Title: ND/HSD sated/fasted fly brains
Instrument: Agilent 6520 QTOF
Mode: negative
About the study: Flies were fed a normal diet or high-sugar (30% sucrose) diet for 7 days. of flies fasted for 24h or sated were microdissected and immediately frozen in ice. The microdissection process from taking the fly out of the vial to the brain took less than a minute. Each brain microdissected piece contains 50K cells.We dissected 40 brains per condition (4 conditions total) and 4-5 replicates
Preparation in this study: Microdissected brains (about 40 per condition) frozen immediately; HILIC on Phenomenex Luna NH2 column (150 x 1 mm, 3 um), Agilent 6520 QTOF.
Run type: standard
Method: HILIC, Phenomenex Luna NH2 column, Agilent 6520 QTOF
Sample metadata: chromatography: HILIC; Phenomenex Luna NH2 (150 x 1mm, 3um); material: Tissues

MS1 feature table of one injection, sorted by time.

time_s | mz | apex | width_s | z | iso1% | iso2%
1865 | 211.928 | 4.7e2 | 14 | - | - | -
1866 | 371.869 | 9.3e2 | 39 | - | - | -
1866 | 312.984 | 6.0e2 | 11 | - | - | -
1866 | 330.849 | 4.9e2 | 15 | - | - | -
1867 | 120.038 | 1.2e3 | 79 | - | - | -
1867 | 155.060 | 5.5e2 | 73 | - | - | -
1867 | 594.771 | 5.2e2 | 12 | - | - | -
1867 | 211.063 | 5.1e2 | 19 | - | - | -
1868 | 150.934 | 1.1e3 | 14 | - | - | -
1868 | 195.034 | 6.5e2 | 7 | - | - | -
1868 | 345.012 | 6.1e2 | 12 | - | - | -
1868 | 605.996 | 5.7e2 | 12 | - | - | -
1868 | 417.076 | 5.2e2 | 13 | - | - | -
1869 | 174.059 | 7.5e2 | 45 | - | - | -
1869 | 212.917 | 7.4e2 | 27 | - | - | -
1870 | 272.886 | 7.1e2 | 7 | - | - | -
1870 | 227.200 | 7.1e2 | 10 | - | - | -
1871 | 706.995 | 7.1e2 | 30 | - | - | -
1872 | 253.020 | 1.2e3 | 58 | - | - | -
1872 | 881.028 | 5.0e2 | 21 | - | - | -
1873 | 209.071 | 8.6e2 | 7 | - | - | -
1873 | 137.936 | 8.0e2 | 58 | - | - | -
1874 | 353.855 | 6.6e2 | 34 | - | - | -
1874 | 281.249 | 5.1e2 | 23 | - | - | -
1874 | 908.055 | 4.8e2 | 25 | - | - | -
1875 | 315.253 | 4.9e2 | 19 | - | - | -
1876 | 339.034 | 5.1e2 | 18 | - | - | -
1877 | 354.854 | 9.1e2 | 62 | - | - | -
1877 | 152.931 | 7.6e2 | 55 | - | - | -
1877 | 1017.983 | 5.9e2 | 60 | - | - | -
1877 | 212.077 | 5.4e2 | 11 | - | - | -
1878 | 150.936 | 1.1e3 | 31 | - | - | -
1878 | 114.926 | 8.0e2 | 140 | - | - | -
1878 | 227.198 | 8.0e2 | 8 | - | - | -
1878 | 727.988 | 6.7e2 | 9 | - | - | -
1878 | 257.926 | 5.8e2 | 32 | - | - | -
1879 | 209.067 | 1.1e3 | 56 | - | - | -
1879 | 256.237 | 8.1e2 | 10 | - | - | -
1879 | 330.846 | 4.7e2 | 6 | - | - | -
1880 | 338.899 | 8.2e2 | 23 | - | - | -
1880 | 293.178 | 7.2e2 | 26 | - | - | -
1881 | 442.866 | 6.0e2 | 52 | - | - | -
1882 | 116.963 | 6.1e2 | 10 | - | - | -
1882 | 386.815 | 4.7e2 | 19 | - | - | -
1883 | 706.995 | 6.6e2 | 16 | - | - | -
1883 | 969.003 | 6.6e2 | 51 | - | - | -
1883 | 271.084 | 4.9e2 | 15 | - | - | -
1885 | 325.018 | 9.4e2 | 31 | - | - | -
1885 | 233.043 | 7.4e2 | 21 | - | - | -
1885 | 417.072 | 5.8e2 | 10 | - | - | -
1886 | 211.066 | 5.2e2 | 14 | - | - | -
1887 | 456.829 | 1.1e3 | 8 | - | - | -
1887 | 827.989 | 7.0e2 | 33 | - | - | -
1887 | 275.105 | 6.3e2 | 15 | - | - | -
1888 | 414.865 | 1.1e3 | 14 | - | - | -
1888 | 535.808 | 8.1e2 | 54 | - | - | -
1888 | 289.908 | 7.0e2 | 29 | - | - | -
1888 | 212.917 | 6.9e2 | 33 | - | - | -
1888 | 552.806 | 6.1e2 | 8 | - | - | -
1888 | 794.004 | 5.8e2 | 16 | - | - | -
1889 | 194.905 | 1.2e3 | 7 | - | - | -
1890 | 192.901 | 1.2e3 | 13 | - | - | -
1891 | 165.018 | 9.6e2 | 23 | - | - | -
1891 | 227.202 | 6.8e2 | 13 | - | - | -
1891 | 174.058 | 6.4e2 | 69 | - | - | -
1892 | 263.044 | 5.7e2 | 23 | - | - | -
1892 | 1017.984 | 5.5e2 | 8 | - | - | -
1893 | 398.866 | 8.8e2 | 5 | - | - | -
1893 | 261.055 | 7.9e2 | 20 | - | - | -
1893 | 312.984 | 7.3e2 | 26 | - | - | -
1893 | 129.092 | 5.8e2 | 59 | - | - | -
1893 | 390.812 | 5.1e2 | 43 | - | - | -
1893 | 327.010 | 4.9e2 | 14 | - | - | -
1894 | 209.932 | 9.6e2 | 19 | - | - | -
1894 | 963.002 | 5.2e2 | 33 | - | - | -
1894 | 330.848 | 4.7e2 | 12 | - | - | -
1895 | 272.881 | 7.3e2 | 22 | - | - | -
1895 | 175.160 | 5.0e2 | 10 | - | - | -
1896 | 177.039 | 1.2e3 | 17 | - | - | -
1896 | 311.900 | 1.0e3 | 37 | - | - | -
1896 | 205.158 | 6.8e2 | 49 | - | - | -
1896 | 116.962 | 6.5e2 | 28 | - | - | -
1896 | 612.783 | 5.9e2 | 72 | - | - | -
1896 | 353.857 | 5.8e2 | 30 | - | - | -
1896 | 432.835 | 4.7e2 | 20 | - | - | -
1897 | 417.070 | 7.5e2 | 15 | - | - | -
1898 | 289.910 | 5.8e2 | 13 | - | - | -
1899 | 177.042 | 1.2e3 | 43 | - | - | -
1899 | 366.886 | 1.2e3 | 95 | - | - | -
1899 | 152.933 | 5.7e2 | 12 | - | - | -
1899 | 1003.924 | 5.4e2 | 41 | - | - | -
1900 | 259.920 | 5.4e2 | 19 | - | - | -
1901 | 345.008 | 5.6e2 | 7 | - | - | -
1901 | 117.000 | 5.0e2 | 27 | - | - | -
1901 | 356.995 | 4.9e2 | 7 | - | - | -
1903 | 312.902 | 1.1e3 | 55 | - | - | -
1903 | 312.987 | 6.9e2 | 9 | - | - | -
1903 | 1031.986 | 6.3e2 | 10 | - | - | -
1904 | 325.022 | 7.6e2 | 23 | - | - | -
1904 | 211.924 | 5.7e2 | 6 | - | - | -
1904 | 383.124 | 4.7e2 | 13 | - | - | -
1905 | 881.027 | 5.6e2 | 40 | - | - | -
1905 | 257.922 | 5.2e2 | 13 | - | - | -
1905 | 152.930 | 5.0e2 | 7 | - | - | -
1907 | 372.866 | 7.8e2 | 53 | - | - | -
1908 | 139.008 | 8.8e2 | 15 | - | - | -
1908 | 194.935 | 6.5e2 | 9 | - | - | -
1909 | 195.037 | 7.2e2 | 7 | - | - | -
1909 | 135.969 | 6.8e2 | 44 | - | - | -
1909 | 110.976 | 6.5e2 | 37 | - | - | -
1909 | 605.996 | 5.5e2 | 63 | - | - | -
1909 | 155.061 | 4.7e2 | 32 | - | - | -
1909 | 356.990 | 4.7e2 | 7 | - | - | -
1910 | 552.819 | 6.5e2 | 21 | - | - | -
1911 | 476.844 | 8.2e2 | 10 | - | - | -
1911 | 417.076 | 8.0e2 | 13 | - | - | -
1911 | 271.085 | 5.7e2 | 7 | - | - | -
1912 | 706.993 | 8.0e2 | 49 | - | - | -
1912 | 199.171 | 7.6e2 | 15 | - | - | -
1912 | 1042.052 | 5.8e2 | 5 | - | - | -
1912 | 536.803 | 5.6e2 | 31 | - | - | -
1912 | 388.818 | 5.1e2 | 29 | - | - | -
1913 | 209.935 | 7.8e2 | 34 | - | - | -
1913 | 289.908 | 6.2e2 | 16 | - | - | -
1913 | 780.025 | 5.4e2 | 24 | - | - | -
1913 | 257.925 | 5.0e2 | 14 | - | - | -
1913 | 390.966 | 4.7e2 | 10 | - | - | -
1914 | 214.914 | 1.0e3 | 39 | - | - | -
1914 | 294.892 | 9.4e2 | 14 | - | - | -
1915 | 456.832 | 1.1e3 | 47 | - | - | -
1916 | 476.835 | 9.1e2 | 12 | - | - | -
1916 | 225.077 | 5.1e2 | 21 | - | - | -
1917 | 112.985 | 8.1e2 | 14 | - | - | -
1917 | 431.831 | 6.2e2 | 9 | - | - | -
1918 | 1042.036 | 6.9e2 | 5 | - | - | -
1919 | 138.937 | 8.0e2 | 8 | - | - | -
1919 | 293.176 | 6.8e2 | 20 | - | - | -
1919 | 325.016 | 6.3e2 | 14 | - | - | -
1919 | 272.882 | 6.2e2 | 11 | - | - | -
1919 | 351.100 | 5.6e2 | 10 | - | - | -
1919 | 161.027 | 5.4e2 | 11 | - | - | -
1919 | 168.966 | 5.0e2 | 14 | - | - | -
1921 | 227.201 | 9.3e2 | 25 | - | - | -
1921 | 271.079 | 5.9e2 | 5 | - | - | -
1921 | 117.001 | 5.1e2 | 15 | - | - | -
1922 | 196.903 | 9.5e2 | 72 | - | - | -
1922 | 195.034 | 7.0e2 | 12 | - | - | -
1922 | 196.995 | 5.0e2 | 9 | - | - | -
1923 | 192.068 | 5.7e2 | 12 | - | - | -
1924 | 256.238 | 5.7e2 | 8 | - | - | -
1925 | 398.859 | 7.1e2 | 6 | - | - | -
1926 | 152.932 | 6.4e2 | 18 | - | - | -
1927 | 365.891 | 5.7e2 | 23 | - | - | -
1928 | 476.841 | 8.6e2 | 28 | - | - | -
1929 | 311.903 | 9.7e2 | 33 | - | - | -
1929 | 271.084 | 6.5e2 | 13 | - | - | -
1929 | 318.886 | 5.2e2 | 31 | - | - | -
1929 | 211.925 | 5.1e2 | 9 | - | - | -
1930 | 168.962 | 7.9e2 | 54 | - | - | -
1931 | 414.870 | 8.3e2 | 32 | - | - | -
1931 | 353.859 | 7.8e2 | 9 | - | - | -
1932 | 968.999 | 7.6e2 | 36 | - | - | -
1933 | 214.913 | 1.1e3 | 67 | - | - | -
1933 | 194.934 | 7.0e2 | 10 | - | - | -
1933 | 1042.044 | 6.8e2 | 27 | - | - | -
1933 | 386.816 | 5.5e2 | 22 | - | - | -
1933 | 351.092 | 4.9e2 | 21 | - | - | -
1934 | 325.014 | 6.7e2 | 14 | - | - | -
1934 | 272.879 | 6.5e2 | 19 | - | - | -
1934 | 473.841 | 6.4e2 | 24 | - | - | -
1934 | 417.071 | 5.7e2 | 44 | - | - | -
1935 | 550.766 | 5.4e2 | 49 | - | - | -
1936 | 372.868 | 6.1e2 | 12 | - | - | -
1937 | 290.906 | 6.4e2 | 8 | - | - | -
1937 | 293.175 | 4.8e2 | 13 | - | - | -
1938 | 256.236 | 7.0e2 | 39 | - | - | -
1938 | 112.985 | 6.7e2 | 11 | - | - | -
1939 | 194.905 | 1.1e3 | 28 | - | - | -
1940 | 212.919 | 7.3e2 | 14 | - | - | -
1940 | 209.932 | 6.4e2 | 14 | - | - | -
1940 | 161.030 | 4.9e2 | 6 | - | - | -
1941 | 120.036 | 8.3e2 | 8 | - | - | -
1941 | 272.882 | 7.5e2 | 20 | - | - | -
1941 | 339.032 | 5.5e2 | 29 | - | - | -
1941 | 327.005 | 4.9e2 | 7 | - | - | -
1942 | 456.830 | 1.1e3 | 23 | - | - | -
1942 | 881.024 | 4.9e2 | 13 | - | - | -
1943 | 958.972 | 1.0e3 | 149 | - | - | -
1943 | 312.985 | 8.0e2 | 9 | - | - | -
1943 | 110.977 | 5.9e2 | 18 | - | - | -
1945 | 414.871 | 7.8e2 | 33 | - | - | -
1946 | 351.098 | 6.3e2 | 22 | - | - | -
1946 | 281.251 | 6.2e2 | 10 | - | - | -
1946 | 605.997 | 6.1e2 | 64 | - | - | -
1946 | 268.901 | 5.7e2 | 27 | - | - | -
1946 | 345.010 | 5.7e2 | 8 | - | - | -
1946 | 413.823 | 5.5e2 | 9 | - | - | -
1947 | 1062.019 | 5.8e2 | 38 | - | - | -
1948 | 1017.984 | 6.5e2 | 54 | - | - | -
1948 | 365.887 | 6.3e2 | 15 | - | - | -
1948 | 205.159 | 5.6e2 | 53 | - | - | -
1948 | 330.993 | 5.4e2 | 13 | - | - | -
1948 | 165.025 | 5.3e2 | 12 | - | - | -
1949 | 194.909 | 1.2e3 | 11 | - | - | -
1949 | 139.006 | 6.7e2 | 17 | - | - | -
1950 | 312.989 | 7.3e2 | 7 | - | - | -
1951 | 275.106 | 9.1e2 | 30 | - | - | -
1951 | 794.008 | 5.6e2 | 109 | - | - | -
1951 | 271.157 | 5.3e2 | 17 | - | - | -
1953 | 1042.038 | 7.9e2 | 33 | - | - | -
1953 | 994.034 | 6.0e2 | 26 | - | - | -
1954 | 271.085 | 7.1e2 | 27 | - | - | -
1954 | 473.845 | 6.7e2 | 97 | - | - | -
1957 | 112.986 | 7.7e2 | 10 | - | - | -
1957 | 211.922 | 4.8e2 | 6 | - | - | -
1958 | 372.866 | 6.2e2 | 56 | - | - | -
1959 | 442.865 | 6.2e2 | 46 | - | - | -
1960 | 209.934 | 9.2e2 | 25 | - | - | -
1961 | 457.833 | 4.9e2 | 12 | - | - | -
1962 | 281.251 | 5.7e2 | 13 | - | - | -
1963 | 536.807 | 5.3e2 | 52 | - | - | -
1964 | 398.863 | 6.9e2 | 66 | - | - | -
1964 | 908.053 | 5.0e2 | 26 | - | - | -
1964 | 356.992 | 4.7e2 | 14 | - | - | -
1965 | 227.201 | 9.2e2 | 16 | - | - | -
1965 | 212.915 | 9.2e2 | 23 | - | - | -
1965 | 312.986 | 7.8e2 | 28 | - | - | -
1965 | 112.983 | 5.8e2 | 7 | - | - | -
1966 | 338.897 | 7.5e2 | 19 | - | - | -
1966 | 194.932 | 6.6e2 | 11 | - | - | -
1966 | 281.245 | 5.6e2 | 6 | - | - | -
1966 | 806.238 | 5.1e2 | 9 | - | - | -
1966 | 330.985 | 4.8e2 | 9 | - | - | -
1967 | 256.233 | 7.0e2 | 22 | - | - | -
1967 | 330.851 | 5.7e2 | 16 | - | - | -
1967 | 284.265 | 5.0e2 | 17 | - | - | -
1968 | 353.857 | 5.9e2 | 43 | - | - | -
1968 | 94.980 | 5.3e2 | 23 | - | - | -
1969 | 287.910 | 1.1e3 | 24 | - | - | -
1969 | 413.823 | 4.8e2 | 21 | - | - | -
1970 | 312.902 | 8.1e2 | 33 | - | - | -
1970 | 117.000 | 5.6e2 | 6 | - | - | -
1970 | 257.924 | 5.1e2 | 14 | - | - | -
1971 | 289.906 | 6.2e2 | 7 | - | - | -
1971 | 417.070 | 5.5e2 | 15 | - | - | -
1971 | 855.976 | 5.3e2 | 11 | - | - | -
1972 | 227.204 | 7.8e2 | 9 | - | - | -
1973 | 209.068 | 1.1e3 | 94 | - | - | -
1974 | 709.941 | 4.8e2 | 38 | - | - | -
1974 | 135.969 | 4.8e2 | 27 | - | - | -
1975 | 211.065 | 6.6e2 | 7 | - | - | -
1975 | 152.930 | 6.4e2 | 5 | - | - | -
1975 | 442.863 | 5.2e2 | 9 | - | - | -
1976 | 476.839 | 7.1e2 | 67 | - | - | -
1976 | 211.924 | 4.9e2 | 12 | - | - | -
1977 | 1031.988 | 7.3e2 | 8 | - | - | -
1977 | 165.021 | 7.0e2 | 22 | - | - | -
1977 | 262.070 | 4.8e2 | 9 | - | - | -
1978 | 212.919 | 6.6e2 | 7 | - | - | -
1979 | 141.015 | 1.0e3 | 11 | - | - | -
1979 | 193.056 | 9.8e2 | 13 | - | - | -
1979 | 338.893 | 6.0e2 | 8 | - | - | -
1979 | 706.992 | 5.4e2 | 11 | - | - | -
1979 | 168.964 | 5.0e2 | 11 | - | - | -
1980 | 138.936 | 5.4e2 | 10 | - | - | -
1981 | 209.935 | 6.9e2 | 11 | - | - | -
1981 | 233.043 | 6.2e2 | 12 | - | - | -
1981 | 275.109 | 5.7e2 | 15 | - | - | -
1981 | 293.175 | 5.6e2 | 36 | - | - | -
1982 | 174.057 | 6.1e2 | 17 | - | - | -
1982 | 289.909 | 5.5e2 | 22 | - | - | -
1983 | 456.836 | 7.7e2 | 6 | - | - | -
1983 | 281.250 | 5.9e2 | 9 | - | - | -
1983 | 417.075 | 4.8e2 | 18 | - | - | -
1984 | 263.043 | 8.7e2 | 19 | - | - | -
1984 | 855.974 | 5.0e2 | 26 | - | - | -
1984 | 594.771 | 4.9e2 | 23 | - | - | -
1984 | 94.981 | 4.8e2 | 21 | - | - | -
1984 | 117.002 | 4.8e2 | 17 | - | - | -
1985 | 1042.046 | 7.4e2 | 25 | - | - | -
1986 | 195.034 | 6.6e2 | 20 | - | - | -
1986 | 345.010 | 5.0e2 | 17 | - | - | -
1987 | 330.989 | 5.3e2 | 12 | - | - | -
1987 | 205.053 | 5.0e2 | 19 | - | - | -
1988 | 354.855 | 8.8e2 | 35 | - | - | -
1988 | 827.986 | 6.5e2 | 28 | - | - | -
1988 | 271.085 | 6.4e2 | 40 | - | - | -
1988 | 284.267 | 5.4e2 | 17 | - | - | -
1988 | 881.022 | 5.1e2 | 40 | - | - | -
1989 | 199.169 | 9.0e2 | 67 | - | - | -
1989 | 271.152 | 5.0e2 | 13 | - | - | -
1991 | 412.824 | 1.1e3 | 109 | - | - | -
1991 | 212.913 | 8.2e2 | 57 | - | - | -
1991 | 272.884 | 7.8e2 | 16 | - | - | -
1991 | 365.888 | 6.4e2 | 18 | - | - | -
1992 | 110.976 | 8.4e2 | 27 | - | - | -
1992 | 356.847 | 5.8e2 | 7 | - | - | -
1993 | 1031.979 | 8.6e2 | 37 | - | - | -
1993 | 390.812 | 4.7e2 | 39 | - | - | -
1994 | 194.906 | 1.2e3 | 18 | - | - | -
1994 | 338.897 | 1.0e3 | 13 | - | - | -
1994 | 456.831 | 9.0e2 | 75 | - | - | -
1994 | 137.936 | 7.5e2 | 29 | - | - | -
1994 | 256.236 | 6.4e2 | 8 | - | - | -
1994 | 211.061 | 5.1e2 | 20 | - | - | -
1995 | 275.105 | 8.3e2 | 18 | - | - | -
1995 | 475.841 | 8.0e2 | 67 | - | - | -
1995 | 339.027 | 4.9e2 | 7 | - | - | -
1996 | 272.879 | 9.0e2 | 28 | - | - | -
1996 | 209.933 | 8.2e2 | 13 | - | - | -
1996 | 998.016 | 4.7e2 | 31 | - | - | -
1997 | 274.880 | 1.2e3 | 147 | - | - | -
1997 | 286.102 | 5.6e2 | 7 | - | - | -
1997 | 442.864 | 5.6e2 | 17 | - | - | -
1998 | 397.865 | 8.9e2 | 50 | - | - | -
1998 | 270.933 | 6.7e2 | 7 | - | - | -
1998 | 339.033 | 6.4e2 | 31 | - | - | -
1999 | 211.924 | 5.2e2 | 30 | - | - | -
1999 | 161.027 | 4.8e2 | 43 | - | - | -
2000 | 417.070 | 5.3e2 | 9 | - | - | -
2001 | 227.198 | 8.9e2 | 12 | - | - | -
2001 | 173.076 | 6.8e2 | 84 | - | - | -
2001 | 205.159 | 6.6e2 | 35 | - | - | -
2001 | 356.991 | 5.5e2 | 14 | - | - | -
2001 | 94.981 | 5.4e2 | 12 | - | - | -
2001 | 158.125 | 4.9e2 | 8 | - | - | -
2002 | 334.142 | 7.2e2 | 15 | - | - | -
2002 | 330.914 | 4.9e2 | 7 | - | - | -
2003 | 435.086 | 9.1e2 | 9 | - | - | -
2003 | 1017.983 | 7.3e2 | 32 | - | - | -
2003 | 161.033 | 5.1e2 | 8 | - | - | -
2003 | 117.000 | 5.0e2 | 21 | - | - | -
2004 | 354.851 | 7.4e2 | 23 | - | - | -
2004 | 165.019 | 6.9e2 | 29 | - | - | -
2004 | 397.862 | 6.1e2 | 6 | - | - | -
2005 | 121.030 | 1.1e3 | 39 | - | - | -
2006 | 235.181 | 1.1e3 | 123 | - | - | -
2008 | 194.934 | 9.4e2 | 15 | - | - | -
2008 | 881.026 | 5.5e2 | 17 | - | - | -
2008 | 1031.018 | 4.7e2 | 9 | - | - | -
2009 | 175.163 | 6.4e2 | 122 | - | - | -
2009 | 138.018 | 6.1e2 | 31 | - | - | -
2009 | 372.867 | 5.2e2 | 7 | - | - | -
2009 | 284.267 | 4.8e2 | 39 | - | - | -
2010 | 185.152 | 5.6e2 | 24 | - | - | -
2010 | 174.061 | 5.1e2 | 8 | - | - | -
2010 | 286.102 | 5.0e2 | 5 | - | - | -
2011 | 338.894 | 1.1e3 | 29 | - | - | -
2011 | 414.873 | 7.1e2 | 12 | - | - | -
2011 | 281.246 | 5.9e2 | 26 | - | - | -
2011 | 241.216 | 5.9e2 | 15 | - | - | -
2012 | 371.867 | 7.5e2 | 20 | - | - | -
2012 | 330.990 | 6.6e2 | 11 | - | - | -
2012 | 155.061 | 5.3e2 | 91 | - | - | -
2013 | 233.045 | 8.7e2 | 12 | - | - | -
2013 | 275.105 | 7.7e2 | 13 | - | - | -
2013 | 315.253 | 5.2e2 | 33 | - | - | -
2014 | 137.937 | 5.8e2 | 11 | - | - | -
2014 | 196.994 | 5.6e2 | 8 | - | - | -
2015 | 311.902 | 1.0e3 | 70 | - | - | -
2015 | 1017.985 | 6.7e2 | 41 | - | - | -
2017 | 345.013 | 4.7e2 | 10 | - | - | -
2018 | 1042.041 | 6.8e2 | 28 | - | - | -
2018 | 211.929 | 6.2e2 | 22 | - | - | -
2018 | 268.900 | 5.9e2 | 36 | - | - | -
2021 | 212.074 | 8.9e2 | 73 | - | - | -
2021 | 397.862 | 8.6e2 | 33 | - | - | -
2021 | 205.159 | 7.8e2 | 77 | - | - | -
2021 | 395.862 | 7.1e2 | 10 | - | - | -
2021 | 535.807 | 5.4e2 | 40 | - | - | -
2022 | 112.984 | 1.1e3 | 23 | - | - | -
2022 | 233.040 | 1.0e3 | 8 | - | - | -
2022 | 175.160 | 6.0e2 | 7 | - | - | -
2022 | 442.865 | 5.0e2 | 23 | - | - | -
2023 | 435.084 | 9.6e2 | 20 | - | - | -
2023 | 275.110 | 5.3e2 | 10 | - | - | -
2024 | 253.018 | 1.2e3 | 7 | 1 | 26 | -
2024 | 272.879 | 8.8e2 | 17 | - | - | -
2024 | 161.027 | 6.6e2 | 28 | - | - | -
2024 | 192.071 | 5.0e2 | 24 | - | - | -
2025 | 476.834 | 6.1e2 | 9 | - | - | -
2025 | 369.101 | 5.1e2 | 10 | - | - | -
2026 | 289.908 | 6.4e2 | 50 | - | - | -
2027 | 129.090 | 6.5e2 | 18 | - | - | -
2027 | 165.023 | 6.1e2 | 14 | - | - | -
2027 | 330.906 | 5.8e2 | 9 | - | - | -
2027 | 330.849 | 5.0e2 | 33 | - | - | -
2028 | 121.030 | 1.2e3 | 56 | - | - | -
2028 | 414.872 | 7.7e2 | 10 | - | - | -
2028 | 442.869 | 5.2e2 | 6 | - | - | -
2028 | 141.018 | 5.1e2 | 10 | - | - | -
2028 | 293.174 | 5.1e2 | 13 | - | - | -
2028 | 998.010 | 4.8e2 | 8 | - | - | -
2029 | 233.044 | 8.7e2 | 6 | - | - | -
2029 | 339.035 | 6.7e2 | 18 | - | - | -
2030 | 117.001 | 4.8e2 | 22 | - | - | -
2031 | 263.044 | 8.7e2 | 49 | - | - | -
2031 | 272.883 | 8.2e2 | 19 | - | - | -
2031 | 175.162 | 6.5e2 | 17 | - | - | -
2031 | 350.107 | 5.2e2 | 24 | - | - | -
